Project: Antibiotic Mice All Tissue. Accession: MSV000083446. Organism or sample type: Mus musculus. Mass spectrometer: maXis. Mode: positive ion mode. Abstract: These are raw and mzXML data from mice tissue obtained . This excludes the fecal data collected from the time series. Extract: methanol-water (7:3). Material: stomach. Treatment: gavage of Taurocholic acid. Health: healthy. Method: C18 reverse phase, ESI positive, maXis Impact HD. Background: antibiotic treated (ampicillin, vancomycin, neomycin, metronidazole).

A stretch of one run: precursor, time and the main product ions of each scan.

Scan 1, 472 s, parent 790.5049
ProductMz    rel. int.
605.543      868
377.265      1266
340.293      579
334.028      533
265.185      660
186.077      868
185.077      2035
184.074      10000

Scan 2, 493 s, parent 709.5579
ProductMz    rel. int.
380.285      1874
379.282      8403
354.268      2371
353.265      10000

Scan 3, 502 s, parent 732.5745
ProductMz    rel. int.
380.284      1041
379.282      10000
184.073      1823

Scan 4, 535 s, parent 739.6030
ProductMz    rel. int.
382.300      1625
381.298      5229
306.248      412
185.070      511
184.074      10000
125.002      710

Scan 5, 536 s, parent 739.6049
ProductMz    rel. int.
383.313      400
382.292      844
381.295      6362
377.266      411
306.281      1151
184.072      10000

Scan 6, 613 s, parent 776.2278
ProductMz    rel. int.
429.085      2781
372.103      2200
371.102      3823
359.031      5117
357.067      2372
356.071      2717
355.068      10000
299.061      3853
281.048      2372
223.066      3782

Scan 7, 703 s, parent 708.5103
ProductMz    rel. int.
665.459      1969
664.456      3604
663.455      5391
663.404      1366
608.396      4905
607.389      7168
552.331      4209
551.327      10000
496.274      1700
495.266      5669

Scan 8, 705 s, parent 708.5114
ProductMz    rel. int.
665.450      744
664.454      3181
663.454      6357
608.390      4258
607.390      9556
552.328      3459
551.328      10000
496.270      2815
495.263      6445
439.201      1082

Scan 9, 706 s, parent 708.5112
ProductMz    rel. int.
664.460      3391
663.453      6309
609.397      1080
608.394      4541
607.391      9595
552.331      3889
551.328      10000
496.269      2246
495.266      6631
439.206      1075

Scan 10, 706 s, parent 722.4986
ProductMz    rel. int.
685.441      10000
663.469      1215
552.328      662
551.341      1935
551.308      1089
496.276      678
495.318      544
495.259      1114
495.212      653
447.281      519

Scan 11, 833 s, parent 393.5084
ProductMz    rel. int.
355.194      1617
348.197      2184
347.189      7871
330.180      2347
329.176      10000
327.165      5190
309.150      2676
307.139      3770
226.894      1725
133.972      2441
